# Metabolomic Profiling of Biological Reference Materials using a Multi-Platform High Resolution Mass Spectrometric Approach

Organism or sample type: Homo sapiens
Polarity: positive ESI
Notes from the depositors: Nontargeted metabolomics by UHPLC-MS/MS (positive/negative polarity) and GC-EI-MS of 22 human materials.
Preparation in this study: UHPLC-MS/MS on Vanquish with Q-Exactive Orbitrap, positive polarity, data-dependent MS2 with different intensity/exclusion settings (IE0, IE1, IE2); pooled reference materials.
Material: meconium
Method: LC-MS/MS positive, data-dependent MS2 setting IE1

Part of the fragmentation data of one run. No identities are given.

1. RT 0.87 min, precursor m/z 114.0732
Low abundance: 72.0808, 73.0468, 86.0714 | Less abundant: 91.0574, 108.9583 | Abundant: 72.9372, 90.9477

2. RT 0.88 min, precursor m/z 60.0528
Abundant: 60.0447, 60.0528, 60.0810

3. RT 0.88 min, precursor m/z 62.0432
Low abundance: 54.2901, 56.3776, 59.5215 | Abundant: 62.0433

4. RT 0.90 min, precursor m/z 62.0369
Low abundance: 52.5348, 56.6672, 59.5214 | Abundant: 62.0370

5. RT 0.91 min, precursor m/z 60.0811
Low abundance: 54.0060, 54.9786 | Abundant: 60.0811

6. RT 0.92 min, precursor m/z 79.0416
Low abundance: 52.0311, 58.5048, 60.9869, 61.0399 | Less abundant: 53.0026, 53.0390, 55.0182, 67.5100, 76.5151 | Abundant: 56.9651, 79.0417

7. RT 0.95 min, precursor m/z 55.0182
Low abundance: 51.0234 | Less abundant: 55.0182 | Abundant: 53.0026, 53.0389

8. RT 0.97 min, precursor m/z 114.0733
Low abundance: 72.0808, 73.0468, 86.0713 | Less abundant: 91.0573, 108.9583 | Abundant: 72.9371, 90.9477

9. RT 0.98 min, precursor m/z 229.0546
Low abundance: 53.9309, 55.9579 | Less abundant: 109.9310, 116.9664, 166.9187, 229.0529 | Abundant: 144.9611, 187.0084

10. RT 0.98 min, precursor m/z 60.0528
Low abundance: 59.9306, 59.9906 | Abundant: 60.0447, 60.0528, 60.0810

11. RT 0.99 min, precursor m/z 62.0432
Low abundance: 52.8639 | Less abundant: 59.5215 | Abundant: 62.0432

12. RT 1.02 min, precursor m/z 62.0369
Low abundance: 54.4750, 59.5211 | Abundant: 62.0369

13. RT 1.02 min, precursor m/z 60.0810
Low abundance: 54.0059 | Abundant: 60.0810

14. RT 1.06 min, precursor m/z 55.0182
Low abundance: 51.0233 | Less abundant: 55.0182 | Abundant: 53.0026, 53.0390

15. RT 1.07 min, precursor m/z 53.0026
Low abundance: 50.0156, 51.0233 | Abundant: 53.0026

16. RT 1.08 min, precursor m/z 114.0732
Low abundance: 72.0808, 73.0468, 86.0711 | Less abundant: 91.0573, 108.9583 | Abundant: 72.9371, 90.9476

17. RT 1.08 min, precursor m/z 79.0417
Low abundance: 51.0234, 52.0311, 60.9866, 77.0129 | Less abundant: 53.0025, 53.0390, 55.0182, 61.0399, 67.5101, 76.5152 | Abundant: 56.9651, 79.0417

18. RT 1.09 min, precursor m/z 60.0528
Low abundance: 54.0059, 56.9683 | Abundant: 60.0528

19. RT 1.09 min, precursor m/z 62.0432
Low abundance: 57.7499 | Less abundant: 59.5214 | Abundant: 62.0432

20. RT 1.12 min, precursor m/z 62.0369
Low abundance: 55.2371 | Less abundant: 59.5212 | Abundant: 62.0369

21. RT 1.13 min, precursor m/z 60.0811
Low abundance: 54.0058 | Abundant: 60.0810

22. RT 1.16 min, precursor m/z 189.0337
Low abundance: 55.0545 | Less abundant: 97.0075, 189.0340 | Abundant: 106.9919, 125.0027, 134.9870, 152.9975

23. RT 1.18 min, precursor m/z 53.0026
Low abundance: 50.0154, 51.0233 | Abundant: 53.0026

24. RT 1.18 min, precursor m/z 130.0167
Low abundance: 84.0444, 88.9902, 125.0112 | Less abundant: 78.9970, 102.0219, 107.0008, 120.0234, 120.0321, 130.0165 | Abundant: 97.0076

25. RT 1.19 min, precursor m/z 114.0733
Low abundance: 72.0808, 73.0468, 86.0713 | Less abundant: 91.0573, 108.9583 | Abundant: 72.9371, 90.9477

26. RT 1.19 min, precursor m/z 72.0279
Low abundance: 51.0165, 51.5149, 53.0388, 56.0498, 58.9980 | Less abundant: 59.5214, 59.9989, 60.9579, 60.9956, 68.5264 | Abundant: 55.0546, 57.0576, 60.0217, 60.5201, 69.0269, 69.5253, 72.0279

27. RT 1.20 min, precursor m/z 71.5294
Low abundance: 50.5161, 57.0576, 59.9989, 60.9956, 62.0239 | Less abundant: 55.0546, 58.9981, 60.0217, 60.5201, 69.0269, 69.5252, 71.5297 | Abundant: 59.5214, 68.5265

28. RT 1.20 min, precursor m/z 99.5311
Low abundance: 56.9651 | Less abundant: 95.0189, 97.0076 | Abundant: 58.9980, 77.0083, 82.0137

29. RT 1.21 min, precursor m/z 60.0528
Low abundance: 58.9329, 58.9979, 59.5214, 59.9304, 59.9409, 59.9989, 60.0217 | Less abundant: 59.9612 | Abundant: 60.0447, 60.0528, 60.0810

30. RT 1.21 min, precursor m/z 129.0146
Low abundance: 68.9822, 118.0349 | Less abundant: 55.9347, 69.9829, 83.0143, 86.9927, 100.0243, 111.0094, 119.0297, 123.0138, 124.0147 | Abundant: 87.9933, 101.0252, 105.0033, 106.0040, 119.0360

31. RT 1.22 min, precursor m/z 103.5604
Low abundance: 58.0654, 60.0810, 78.9970, 85.0284, 85.9630 | Less abundant: 56.9651, 71.9519, 97.0076 | Abundant: 84.9597

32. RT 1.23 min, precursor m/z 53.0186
Abundant: 50.0155, 51.0233

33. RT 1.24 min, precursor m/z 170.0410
Low abundance: 100.0244, 119.0298, 125.9704, 129.0206, 146.0296, 165.0605 | Less abundant: 86.9925, 105.0032, 123.0138, 128.0193, 137.0405, 147.0246, 147.0497, 151.9498, 165.0357 | Abundant: 107.9598

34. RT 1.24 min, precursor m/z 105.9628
Low abundance: 59.9988, 63.9286, 64.9273, 84.0806, 87.9556, 91.0542 | Less abundant: 105.9630 | Abundant: 69.9830, 87.9933

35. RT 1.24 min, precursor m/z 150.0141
Low abundance: 82.9470, 123.9736, 132.0036 | Less abundant: 99.0032, 122.0192, 150.0143 | Abundant: 105.9630

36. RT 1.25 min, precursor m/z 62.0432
Low abundance: 50.5162, 60.0216 | Less abundant: 58.9981, 62.0432 | Abundant: 59.5214

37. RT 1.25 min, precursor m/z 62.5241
Low abundance: 50.5161, 59.9988, 60.9956 | Less abundant: 58.9981, 60.0217, 60.5202 | Abundant: 59.5214

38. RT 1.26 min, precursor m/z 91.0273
Low abundance: 53.8924, 55.0545, 75.0262, 77.0085, 82.0137 | Less abundant: 56.9652, 61.0107, 62.9901, 65.0388, 79.0212, 81.0003 | Abundant: 71.0291, 72.9372, 73.0468, 80.0343

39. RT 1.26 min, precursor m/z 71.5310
Low abundance: 50.5160, 57.0577, 59.9989, 62.0238 | Less abundant: 55.0545, 58.9981, 60.0217, 60.5201, 60.9956, 69.0269, 69.5252, 71.5296 | Abundant: 59.5214, 68.5265

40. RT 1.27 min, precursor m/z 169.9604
Low abundance: 119.0302, 128.9510, 129.0205, 146.0296, 160.0456, 165.0596 | Less abundant: 86.9926, 105.0034, 123.0137, 128.0192, 137.0407, 147.0249, 147.0499, 151.9495, 165.0355, 169.9605 | Abundant: 107.9599

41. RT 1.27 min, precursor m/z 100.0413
Less abundant: 95.0189 | Abundant: 58.9981, 77.0084, 82.0138

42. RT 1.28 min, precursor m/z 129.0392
Low abundance: 59.9984, 88.9684, 118.0349 | Less abundant: 55.9347, 68.9822, 69.9829, 83.0143, 86.9927, 100.0243, 105.0033, 111.0095, 119.0297, 123.0138, 124.0146 | Abundant: 87.9933, 101.0251, 106.0040, 119.0360

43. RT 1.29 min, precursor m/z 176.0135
Low abundance: 55.0545, 56.0168, 74.8740, 78.9973, 87.9323, 149.1366, 167.0493 | Less abundant: 97.0077, 99.0033, 106.9919, 153.0501, 176.0134 | Abundant: 125.0025, 158.0030

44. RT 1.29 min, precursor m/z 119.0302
Low abundance: 58.9979, 72.9372, 96.0197, 97.0076, 116.9661 | Less abundant: 59.9305, 59.9406, 59.9988, 77.0083, 78.0091, 83.0142, 90.9476 | Abundant: 91.0542, 101.0251, 119.0301

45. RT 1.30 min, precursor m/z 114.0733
Low abundance: 72.0808, 73.0468, 86.0713 | Less abundant: 91.0574, 108.9583 | Abundant: 72.9372, 90.9477

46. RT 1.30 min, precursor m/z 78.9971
Low abundance: 58.5048 | Less abundant: 60.9867, 67.5100, 76.5152 | Abundant: 56.9651, 78.9970

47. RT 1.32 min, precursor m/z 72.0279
Low abundance: 51.0164, 56.0499, 61.0216, 70.5272 | Less abundant: 51.5148, 58.9981, 59.5213, 59.9989, 60.9579, 60.9956, 68.5266 | Abundant: 55.0546, 57.0576, 60.0217, 60.5201, 69.0269, 69.5253, 72.0279

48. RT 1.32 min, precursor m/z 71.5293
Low abundance: 57.0577, 60.9957, 62.0240 | Less abundant: 50.5161, 55.0546, 58.9981, 59.9989, 60.0217, 60.5202, 69.0269, 69.5253, 71.5296 | Abundant: 59.5214, 68.5265

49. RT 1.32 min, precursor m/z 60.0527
Low abundance: 54.0059, 57.0815 | Abundant: 60.0528

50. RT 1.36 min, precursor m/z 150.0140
Low abundance: 82.9469, 97.0076, 109.9813, 126.9978 | Less abundant: 99.0030, 132.0035 | Abundant: 105.9629, 122.0191, 150.0142

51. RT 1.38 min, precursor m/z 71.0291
Less abundant: 50.5162, 58.9980, 60.0217, 69.0268 | Abundant: 59.5213, 68.5265, 71.0291

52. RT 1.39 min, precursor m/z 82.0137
Less abundant: 80.0574, 82.0136 | Abundant: 58.9980, 71.0291, 77.0083, 80.0343

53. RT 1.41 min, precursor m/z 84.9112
Low abundance: 71.9519 | Less abundant: 56.9651 | Abundant: 84.9112

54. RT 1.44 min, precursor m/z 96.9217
Low abundance: 81.0393 | Less abundant: 78.9970 | Abundant: 96.9214

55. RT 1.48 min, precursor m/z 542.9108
Less abundant: 94.9297, 122.9245, 134.9455, 186.9379, 202.9118, 226.9091, 230.9046, 254.9255, 284.9364, 286.8940, 300.9099, 322.9144, 338.8877, 406.8739 | Abundant: 150.9195, 254.9876, 270.8991, 270.9615

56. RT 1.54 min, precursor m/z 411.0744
Low abundance: 156.9985, 181.0108, 249.0090, 277.0117, 333.0296 | Less abundant: 143.0184, 161.0295, 175.0089, 199.0214, 217.0164, 235.0295, 259.0302, 295.0519, 351.0405 | Abundant: 217.0353, 277.0403, 291.0196, 309.0303

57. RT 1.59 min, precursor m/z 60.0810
Low abundance: 60.0559 | Less abundant: 60.0447, 60.0528 | Abundant: 60.0810

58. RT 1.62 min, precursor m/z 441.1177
Low abundance: 290.0719, 333.0158 | Less abundant: 223.0667, 259.0533, 263.0106, 264.0926, 265.0756, 277.0773, 305.0210, 307.0172, 319.0975, 321.0662, 423.0469, 423.1091 | Abundant: 279.0559, 289.0877, 307.0987, 441.1196

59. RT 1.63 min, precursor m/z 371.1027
Low abundance: 241.0759, 251.0612, 255.0162, 277.0767, 311.0052, 335.0826 | Less abundant: 223.0664, 235.0665, 279.0563, 317.0717, 371.1020 | Abundant: 265.0767, 281.0717, 293.0716, 353.0925

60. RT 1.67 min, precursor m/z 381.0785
Low abundance: 87.0554, 101.0345, 214.0455, 221.0765, 251.0611, 256.0561, 293.0703, 321.0667 | Less abundant: 89.0345, 117.0294, 223.0660, 249.0834, 265.0765, 277.0769, 346.0876, 363.1142 | Abundant: 231.0723, 381.0787

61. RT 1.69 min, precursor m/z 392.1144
Low abundance: 171.0136, 214.0569, 262.0772, 286.0885, 304.0978 | Less abundant: 202.0705, 212.0403, 226.0548, 230.0505, 231.0348, 244.0677, 254.0537, 272.0654 | Abundant: 184.0452, 189.0244, 202.0531, 314.0723, 332.0822

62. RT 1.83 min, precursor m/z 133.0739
Low abundance: 88.0586, 105.0033, 115.0700, 116.0537 | Abundant: 90.0549, 91.0582

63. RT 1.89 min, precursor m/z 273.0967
Less abundant: 69.0337, 97.0287, 113.0596, 125.0228, 149.0589, 158.0551, 195.0660, 213.0420, 213.0752, 227.0576, 255.0855 | Abundant: 81.0335, 83.0492, 99.0441, 109.0285, 111.0441, 127.0390, 273.0951

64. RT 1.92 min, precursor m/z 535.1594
Low abundance: 242.0874, 277.0673, 288.0925, 295.0776, 337.0885, 350.0949, 355.0979, 369.1141, 373.1086, 374.1317 | Less abundant: 200.0766, 254.0516, 260.0978, 374.0926 | Abundant: 314.0717, 332.0825, 397.1090, 415.1196

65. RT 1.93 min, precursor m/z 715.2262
Less abundant: 184.0455, 204.0860, 244.0663, 263.0628, 304.0879, 314.0722, 332.0827, 333.0677, 346.3082, 374.0956, 388.1068, 415.1182, 536.1468, 554.1538 | Abundant: 286.0775, 346.0977, 406.1216, 494.1364

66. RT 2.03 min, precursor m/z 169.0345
Low abundance: 97.0477, 103.0239, 111.0439, 137.0294, 163.0453 | Less abundant: 113.0081, 115.0240, 119.0190, 124.9687, 127.0587, 139.0584, 145.0346, 149.0295, 151.0455, 159.0502 | Abundant: 131.0189, 133.0346, 169.0347

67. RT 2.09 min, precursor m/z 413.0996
Less abundant: 144.9808, 158.9962, 162.9908, 174.9688, 177.0071, 226.0230, 233.0332, 249.0271, 250.0228, 263.0426, 267.0356, 280.0960, 281.0981, 318.0486, 335.0759 | Abundant: 219.0173, 377.0861, 395.0966

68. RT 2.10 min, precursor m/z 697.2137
Less abundant: 245.0504, 263.0611, 314.0723, 332.0815, 373.1094, 397.1080, 415.1197, 446.1139, 458.1152, 476.1256, 518.1341, 697.2166 | Abundant: 268.0670, 286.0768, 346.0981, 374.0924, 406.1308, 536.1458

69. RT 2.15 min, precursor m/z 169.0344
Low abundance: 103.0241, 124.9687, 127.0238, 127.0584, 137.0294, 139.0583, 147.0504 | Less abundant: 113.0081, 115.0238, 119.0189, 149.0295, 151.0452, 159.0501, 163.0450 | Abundant: 131.0189, 133.0345, 145.0345, 169.0345

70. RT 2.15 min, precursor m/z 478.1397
Low abundance: 356.0807, 370.0959 | Less abundant: 254.0508, 314.0712, 350.0927, 388.1077 | Abundant: 332.0822, 374.0920

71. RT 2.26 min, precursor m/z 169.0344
Low abundance: 85.0286, 124.9689, 126.0551, 139.0585, 151.0245 | Less abundant: 113.0080, 115.0237, 119.0189, 127.0236, 127.0587, 149.0293, 151.0453, 159.0501, 163.0450 | Abundant: 131.0189, 133.0345, 145.0345, 169.0347

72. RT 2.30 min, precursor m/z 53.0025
Less abundant: 53.0389 | Abundant: 53.0026

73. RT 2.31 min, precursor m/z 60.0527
Less abundant: 60.0810 | Abundant: 60.0447, 60.0527

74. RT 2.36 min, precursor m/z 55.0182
Low abundance: 51.0233 | Abundant: 53.0026, 53.0390, 55.0182
